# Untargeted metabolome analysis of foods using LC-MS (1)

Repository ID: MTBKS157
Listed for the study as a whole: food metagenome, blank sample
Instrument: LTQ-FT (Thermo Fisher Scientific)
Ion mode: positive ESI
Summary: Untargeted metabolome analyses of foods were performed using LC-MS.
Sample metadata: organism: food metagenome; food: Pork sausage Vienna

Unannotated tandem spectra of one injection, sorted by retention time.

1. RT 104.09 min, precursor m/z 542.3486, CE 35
193.0543 [25]; 357.0089 [100]; 372.9529 [4]; 388.0383 [4]; 406.0473 [12]; 474.3430 [5]
475.1703 [6]; 479.1951 [4]; 493.1641 [6]; 498.2335 [8]; 509.8189 [4]; 524.0546 [17]

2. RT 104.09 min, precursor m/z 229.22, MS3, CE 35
119.2322 [52]; 121.0402 [31]; 133.0092 [11]; 134.9914 [40]; 147.2135 [86]; 159.0807 [37]
161.2084 [54]; 173.4173 [100]; 199.1153 [23]; 209.7336 [55]

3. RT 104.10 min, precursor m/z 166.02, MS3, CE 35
94.7800 [8]; 119.9362 [100]; 149.2376 [6]

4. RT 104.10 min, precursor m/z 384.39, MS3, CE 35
108.9340 [7]; 120.0993 [38]; 122.0143 [7]; 127.8521 [10]; 155.1184 [11]; 157.2198 [9]
159.3563 [8]; 199.4827 [21]; 211.9611 [18]; 225.0900 [24]; 245.3903 [8]; 258.2103 [22]
263.3255 [10]; 265.1359 [12]; 266.1934 [10]; 272.3599 [14]; 356.4980 [48]; 367.2561 [100]

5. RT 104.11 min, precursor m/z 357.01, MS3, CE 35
136.6531 [61]; 193.0392 [100]

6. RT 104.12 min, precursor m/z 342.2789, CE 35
111.9257 [62]; 133.0009 [13]; 139.9958 [22]; 145.0325 [19]; 147.0628 [14]; 173.1501 [24]
189.1985 [46]; 201.1206 [16]; 215.1638 [25]; 229.2367 [100]; 232.1656 [28]; 234.2432 [14]
239.2609 [15]; 248.3076 [14]; 257.1213 [53]; 293.1341 [25]; 314.3873 [17]; 324.0684 [21]

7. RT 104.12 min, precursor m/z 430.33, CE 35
166.0707 [100]; 384.3466 [61]; 401.9692 [6]; 412.2019 [36]

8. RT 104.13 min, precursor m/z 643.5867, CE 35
283.2966 [24]; 355.1938 [26]; 383.3879 [33]; 410.4397 [28]; 447.3730 [19]; 464.4338 [45]
495.1801 [19]; 517.5571 [28]; 556.3991 [23]; 563.3554 [48]; 573.5557 [19]; 577.7221 [41]
595.3558 [100]; 599.3748 [36]; 600.3262 [23]; 609.0557 [18]; 613.4740 [85]; 626.4495 [76]

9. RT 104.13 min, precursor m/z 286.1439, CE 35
201.1057 [100]

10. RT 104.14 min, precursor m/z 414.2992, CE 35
135.0165 [9]; 170.9769 [4]; 292.2314 [12]; 313.1917 [4]; 331.2692 [5]; 341.3530 [100]
365.0894 [7]; 379.1699 [4]; 383.2022 [4]; 384.3370 [7]; 396.4434 [10]

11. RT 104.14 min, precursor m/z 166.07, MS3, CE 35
119.9497 [100]; 149.1445 [12]

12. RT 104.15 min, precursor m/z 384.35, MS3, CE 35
116.6932 [30]; 119.9117 [47]; 122.0359 [6]; 138.9723 [15]; 149.3916 [14]; 155.8720 [11]
180.9721 [34]; 185.1710 [24]; 198.4558 [30]; 219.3037 [9]; 245.3950 [22]; 265.2503 [10]
279.4541 [15]; 356.4937 [100]; 367.5927 [32]

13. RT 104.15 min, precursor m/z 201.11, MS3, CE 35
114.7473 [9]; 143.0319 [42]; 158.9835 [18]; 171.0257 [100]; 173.0830 [44]

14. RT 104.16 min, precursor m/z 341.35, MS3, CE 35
102.9335 [37]; 157.3121 [36]; 159.2045 [19]; 160.8039 [100]; 163.2813 [12]; 169.3014 [31]
173.1304 [47]; 175.0802 [12]; 185.1028 [74]; 187.4436 [34]; 197.0871 [40]; 199.0046 [14]
201.3115 [14]; 210.9383 [12]; 224.8963 [14]; 241.1507 [21]; 295.1976 [43]; 323.3758 [24]

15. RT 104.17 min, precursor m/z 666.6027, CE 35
203.0559 [7]; 277.3319 [8]; 324.2834 [11]; 353.4252 [7]; 415.3884 [8]; 462.9625 [13]
490.3514 [10]; 514.3849 [7]; 530.6727 [9]; 547.2883 [10]; 581.8272 [14]; 589.3619 [14]
594.6559 [12]; 599.6833 [30]; 621.3972 [7]; 622.4794 [10]; 635.7416 [13]; 648.6254 [100]

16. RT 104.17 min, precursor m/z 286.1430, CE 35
200.9947 [100]

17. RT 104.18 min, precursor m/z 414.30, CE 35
135.0505 [5]; 170.9357 [7]; 315.1837 [5]; 323.3068 [9]; 341.2755 [100]; 343.4215 [11]
379.3072 [5]; 384.3521 [5]; 387.2951 [7]; 396.2984 [18]; 397.3133 [13]

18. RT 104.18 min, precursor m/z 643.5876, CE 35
236.0151 [12]; 283.1134 [12]; 363.2905 [14]; 366.4453 [21]; 409.8616 [13]; 447.2438 [12]
487.8127 [13]; 499.2971 [27]; 531.3970 [15]; 543.5132 [14]; 559.2420 [15]; 586.6696 [22]
595.4071 [44]; 612.9348 [43]; 616.6816 [18]; 626.4186 [100]; 627.1617 [19]; 627.7800 [23]

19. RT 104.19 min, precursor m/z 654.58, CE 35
343.3885 [16]; 394.3326 [21]; 398.4583 [15]; 426.8405 [11]; 445.7812 [10]; 465.3041 [16]
471.2923 [10]; 473.3286 [11]; 527.2510 [19]; 529.3156 [19]; 534.2941 [12]; 573.4785 [15]
587.0546 [18]; 599.3542 [17]; 605.4378 [36]; 623.2410 [37]; 636.4904 [100]; 637.5917 [13]

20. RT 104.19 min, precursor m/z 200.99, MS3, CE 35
114.9962 [26]; 126.9660 [4]; 143.0227 [69]; 159.0196 [18]; 171.0299 [100]; 173.0263 [64]

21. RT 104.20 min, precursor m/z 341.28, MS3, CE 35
95.8376 [21]; 131.0403 [11]; 172.7374 [43]; 185.0646 [28]; 190.7936 [18]; 211.2386 [13]
213.2418 [20]; 219.2121 [16]; 225.3255 [16]; 227.3719 [11]; 241.0767 [28]; 285.2130 [21]
293.3866 [28]; 295.1543 [16]; 311.2964 [40]; 313.2395 [100]; 316.9388 [12]; 323.4063 [83]

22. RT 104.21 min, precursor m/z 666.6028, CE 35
230.1908 [8]; 268.2767 [9]; 303.1865 [10]; 308.9735 [9]; 311.9510 [8]; 318.9096 [22]
321.2900 [8]; 341.6625 [8]; 413.4226 [18]; 464.5337 [11]; 554.5693 [11]; 575.0772 [20]
581.3118 [17]; 582.3161 [22]; 583.4798 [13]; 617.4081 [45]; 635.1583 [17]; 648.6525 [100]

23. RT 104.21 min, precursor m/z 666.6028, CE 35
317.2991 [13]; 365.3022 [18]; 369.3423 [11]; 381.3487 [35]; 465.2758 [12]; 479.5416 [18]
495.1726 [9]; 503.4221 [17]; 554.6517 [43]; 582.4067 [44]; 596.1516 [31]; 603.5164 [9]
606.5451 [11]; 609.4262 [23]; 618.5202 [19]; 637.6451 [15]; 649.6497 [100]; 650.6550 [17]

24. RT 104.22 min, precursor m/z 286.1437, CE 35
201.0274 [100]

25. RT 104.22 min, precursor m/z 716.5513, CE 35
329.0033 [11]; 353.2985 [5]; 372.3528 [4]; 435.3499 [4]; 447.3466 [4]; 503.2695 [4]
557.3623 [5]; 611.5836 [4]; 615.8129 [6]; 649.7243 [7]; 653.3292 [8]; 655.7722 [6]
699.4655 [100]

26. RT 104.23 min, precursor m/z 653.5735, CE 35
247.0548 [19]; 372.4344 [18]; 383.4214 [46]; 384.3640 [51]; 389.3582 [35]; 431.3591 [21]
526.2613 [18]; 544.6295 [18]; 573.2809 [22]; 575.8053 [17]; 577.4323 [30]; 591.2314 [18]
605.6502 [41]; 619.4460 [19]; 623.1879 [19]; 635.8773 [27]; 636.5605 [100]; 637.6384 [23]

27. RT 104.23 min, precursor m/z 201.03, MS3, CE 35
115.0782 [9]; 143.0642 [61]; 159.0115 [17]; 171.0584 [100]; 173.0129 [61]

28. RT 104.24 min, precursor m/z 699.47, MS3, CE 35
285.0402 [73]; 328.9685 [13]; 371.3159 [33]; 396.9433 [7]; 435.6243 [58]; 441.3558 [42]
444.5961 [42]; 503.3227 [100]; 505.1539 [14]; 523.4706 [14]; 611.3419 [15]; 618.8074 [72]
643.1781 [66]; 655.5088 [11]; 667.7610 [41]; 681.4484 [54]

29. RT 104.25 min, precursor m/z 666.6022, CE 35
324.6689 [54]; 328.1367 [41]; 373.4335 [36]; 446.6830 [36]; 464.5151 [39]; 479.4916 [41]
490.3240 [47]; 498.3781 [100]; 522.6933 [45]; 530.2125 [69]; 581.4541 [61]; 583.2101 [58]
599.4514 [44]; 602.9791 [36]; 617.2614 [52]; 635.3184 [75]; 648.5214 [37]; 651.5338 [51]

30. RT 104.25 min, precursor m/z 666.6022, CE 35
321.2065 [10]; 353.2261 [10]; 381.2542 [100]; 416.3922 [10]; 487.4478 [11]; 522.2996 [15]
564.4402 [11]; 582.4133 [69]; 584.1691 [13]; 587.5142 [10]; 596.4278 [41]; 599.9994 [38]
618.2784 [52]; 621.1470 [12]; 622.0497 [12]; 623.6263 [14]; 636.0672 [15]; 649.4810 [86]

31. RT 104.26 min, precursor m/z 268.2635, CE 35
85.9865 [100]; 141.9487 [9]; 156.1615 [25]; 170.0336 [16]; 184.1759 [4]

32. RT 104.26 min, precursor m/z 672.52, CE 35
240.9317 [5]; 285.1287 [8]; 328.9766 [12]; 348.1304 [6]; 371.6682 [6]; 391.4453 [4]
426.2527 [7]; 459.4396 [8]; 461.3948 [13]; 501.5371 [5]; 567.6226 [7]; 588.6673 [4]
623.3124 [6]; 654.3549 [14]; 655.4069 [100]

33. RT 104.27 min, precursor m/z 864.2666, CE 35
355.1329 [100]; 429.0696 [10]; 444.7780 [11]; 553.6392 [13]; 592.4842 [10]; 625.0970 [16]
696.1133 [9]; 714.7899 [14]; 743.4326 [9]; 779.6974 [10]; 797.0142 [11]; 800.4539 [16]
814.8999 [24]; 818.5396 [17]; 831.1651 [14]; 832.2050 [34]; 845.5375 [26]; 846.9516 [13]

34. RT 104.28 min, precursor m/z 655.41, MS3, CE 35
179.1525 [16]; 220.9987 [19]; 242.8181 [20]; 266.2198 [25]; 285.0902 [100]; 309.2096 [6]
328.8543 [51]; 329.4668 [12]; 352.9573 [29]; 371.4651 [17]; 416.9684 [12]; 441.2773 [19]
459.3162 [35]; 566.9148 [21]; 598.2327 [20]; 611.2123 [71]

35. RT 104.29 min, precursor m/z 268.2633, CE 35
85.9979 [100]; 108.9874 [6]; 142.1138 [6]; 156.1290 [19]; 170.1222 [23]

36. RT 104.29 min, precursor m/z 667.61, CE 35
252.0064 [26]; 355.3333 [21]; 381.1758 [99]; 436.2325 [23]; 473.1348 [27]; 490.8032 [23]
521.6240 [31]; 573.3777 [38]; 578.3320 [25]; 579.9979 [36]; 582.6990 [42]; 585.9171 [27]
596.3561 [100]; 617.9163 [17]; 636.1713 [38]; 639.2144 [30]; 649.6570 [54]; 651.1429 [20]

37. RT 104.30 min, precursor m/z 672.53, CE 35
285.2644 [9]; 329.0336 [9]; 611.2918 [8]; 623.4718 [6]; 626.4771 [4]; 654.3282 [20]
655.3083 [100]

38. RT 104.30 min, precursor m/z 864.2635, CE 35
355.0441 [44]; 356.1348 [42]; 371.0966 [17]; 504.1411 [18]; 505.5300 [22]; 583.1224 [23]
643.7100 [16]; 692.8353 [16]; 779.3776 [15]; 783.4438 [28]; 797.1190 [21]; 797.7481 [32]
815.4904 [100]; 820.8132 [15]; 829.4950 [20]; 836.6914 [18]; 846.6569 [45]; 847.4157 [18]

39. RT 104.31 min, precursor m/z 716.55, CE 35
265.3163 [9]; 285.0713 [8]; 309.2043 [7]; 311.0969 [6]; 389.1606 [5]; 397.0195 [6]
399.3523 [6]; 445.1618 [7]; 503.2957 [7]; 507.2178 [5]; 602.8417 [6]; 639.2187 [6]
640.7502 [6]; 649.6458 [10]; 667.1646 [16]; 671.1113 [5]; 697.9598 [30]; 699.2283 [100]

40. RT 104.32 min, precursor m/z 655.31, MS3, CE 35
241.1534 [32]; 459.2294 [18]; 609.6243 [100]

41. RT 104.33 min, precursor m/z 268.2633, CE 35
85.9151 [100]; 142.1227 [6]; 156.1226 [11]; 170.1864 [8]; 184.1677 [6]

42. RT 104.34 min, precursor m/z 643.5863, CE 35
351.3477 [12]; 371.2809 [29]; 373.3243 [10]; 434.3445 [10]; 446.2165 [10]; 507.2933 [14]
508.9390 [9]; 524.2769 [15]; 529.9771 [19]; 530.8306 [10]; 537.5478 [10]; 542.3500 [11]
585.7335 [25]; 593.0366 [14]; 594.7065 [15]; 611.4683 [17]; 612.3029 [52]; 625.4433 [100]

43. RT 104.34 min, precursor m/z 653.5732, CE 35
221.0644 [18]; 229.0551 [19]; 284.1772 [22]; 355.3787 [24]; 370.1417 [17]; 383.4003 [100]
407.3665 [29]; 443.5229 [32]; 505.1628 [20]; 529.3810 [19]; 590.0765 [44]; 593.5234 [31]
604.3409 [24]; 617.6478 [21]; 621.5543 [29]; 622.5172 [20]; 635.1987 [32]; 635.9259 [69]

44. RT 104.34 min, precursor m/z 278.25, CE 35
95.0068 [21]; 119.1197 [39]; 121.1382 [81]; 124.9998 [5]; 152.0061 [24]; 154.1229 [19]
194.2458 [50]; 207.0607 [100]; 218.2013 [28]; 250.0951 [32]; 260.2379 [30]; 261.2509 [39]

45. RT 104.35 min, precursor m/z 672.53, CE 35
221.1882 [12]; 293.3284 [5]; 300.7906 [5]; 329.1567 [4]; 353.0558 [5]; 407.3334 [6]
415.2778 [5]; 504.8735 [6]; 560.9734 [6]; 655.2809 [100]

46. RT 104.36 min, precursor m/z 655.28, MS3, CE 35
266.0784 [9]; 290.6040 [19]; 328.8143 [28]; 339.5551 [27]; 415.2963 [11]; 425.0449 [16]
448.4250 [100]; 611.6431 [72]

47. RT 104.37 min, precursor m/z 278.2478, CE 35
92.8823 [23]; 94.9791 [48]; 97.9024 [42]; 101.0619 [15]; 104.8651 [19]; 106.8902 [15]
109.0750 [14]; 118.9943 [55]; 123.0676 [17]; 132.9734 [54]; 146.9673 [30]; 152.0272 [35]
161.0325 [17]; 189.0636 [46]; 207.1266 [100]; 208.1532 [14]; 210.1547 [14]; 261.3143 [18]

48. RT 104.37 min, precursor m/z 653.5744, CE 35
215.2544 [59]; 225.2838 [23]; 229.2922 [32]; 317.2607 [32]; 369.1105 [22]; 370.1635 [24]
383.4206 [78]; 389.3398 [44]; 391.2110 [33]; 443.4525 [16]; 458.3150 [27]; 468.8111 [18]
540.3086 [24]; 590.7841 [26]; 604.5897 [71]; 621.5126 [17]; 622.4755 [47]; 635.6236 [100]

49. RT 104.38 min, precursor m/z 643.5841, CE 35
315.0286 [24]; 355.1374 [28]; 355.8907 [26]; 368.8210 [28]; 415.2577 [48]; 421.3611 [34]
463.2771 [50]; 467.5475 [23]; 475.4043 [27]; 507.9736 [23]; 520.4391 [30]; 567.3730 [26]
594.0496 [39]; 598.3786 [40]; 607.2940 [31]; 612.4658 [96]; 625.3989 [100]; 626.5506 [41]

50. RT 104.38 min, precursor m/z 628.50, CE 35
220.7694 [5]; 329.1786 [6]; 371.1050 [4]; 415.3146 [6]; 597.3623 [5]; 610.7448 [26]
611.4359 [100]

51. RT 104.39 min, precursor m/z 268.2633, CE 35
79.0609 [18]; 85.9091 [100]; 86.9935 [71]; 110.0099 [10]; 142.1301 [18]; 142.8784 [17]
156.1595 [40]; 169.8340 [4]; 185.1169 [30]; 211.1599 [14]; 218.0243 [20]; 225.1411 [6]
227.2616 [7]; 251.3081 [65]

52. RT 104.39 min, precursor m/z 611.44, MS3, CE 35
221.3841 [13]; 265.1057 [21]; 284.9697 [41]; 309.2357 [18]; 329.2166 [22]; 371.3574 [12]
397.1297 [11]; 415.3339 [100]; 504.9024 [9]; 507.5886 [35]; 529.5760 [14]; 567.3298 [23]
593.0340 [15]

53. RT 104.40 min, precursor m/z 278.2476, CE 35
90.9276 [7]; 92.9592 [10]; 94.9962 [23]; 97.9894 [33]; 100.9056 [5]; 104.9518 [15]
107.0586 [12]; 109.0131 [14]; 119.0071 [10]; 123.0232 [9]; 124.1047 [15]; 133.0395 [19]
147.0838 [29]; 152.0638 [8]; 166.0180 [6]; 189.0461 [36]; 207.0981 [100]; 260.3173 [30]

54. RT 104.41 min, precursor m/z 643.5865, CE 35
222.9876 [13]; 223.9788 [21]; 286.1801 [30]; 329.0268 [22]; 377.1581 [23]; 396.2485 [15]
413.4163 [18]; 416.9857 [13]; 444.2559 [18]; 531.4590 [18]; 536.3450 [25]; 569.7343 [33]
593.9101 [31]; 607.9913 [35]; 612.0425 [100]; 612.7082 [24]; 625.4672 [54]; 626.7925 [21]

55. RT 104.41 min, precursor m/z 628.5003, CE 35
329.0222 [6]; 597.1386 [4]; 611.3397 [100]

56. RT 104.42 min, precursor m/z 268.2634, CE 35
85.9040 [100]; 87.0001 [37]; 141.9156 [23]; 142.9738 [18]; 170.0701 [5]; 178.9290 [12]
184.2276 [39]; 241.2695 [10]; 251.1829 [34]; 254.1431 [20]

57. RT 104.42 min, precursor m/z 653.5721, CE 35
229.0621 [14]; 265.1734 [17]; 355.3528 [20]; 383.4495 [41]; 389.2648 [41]; 407.0260 [18]
443.2759 [13]; 529.5770 [16]; 535.4846 [14]; 550.9119 [13]; 568.2443 [12]; 579.4903 [13]
589.7968 [20]; 603.4142 [14]; 604.3939 [25]; 607.4446 [27]; 622.3436 [12]; 635.4813 [100]

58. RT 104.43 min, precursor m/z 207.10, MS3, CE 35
78.8978 [34]; 80.8516 [21]; 91.0077 [10]; 95.0468 [28]; 97.2769 [10]; 99.0990 [33]
101.1030 [26]; 106.8408 [48]; 118.9395 [72]; 122.9455 [14]; 161.0661 [9]; 179.1663 [63]
189.1816 [100]

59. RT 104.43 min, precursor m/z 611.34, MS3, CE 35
175.2532 [28]; 177.0589 [100]; 221.1785 [36]; 223.2472 [16]; 265.0016 [29]; 285.2458 [77]
415.3151 [97]

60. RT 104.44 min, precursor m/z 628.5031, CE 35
285.0011 [5]; 329.1767 [8]; 415.3318 [7]; 523.4753 [6]; 567.4087 [5]; 597.5088 [4]
611.3223 [100]
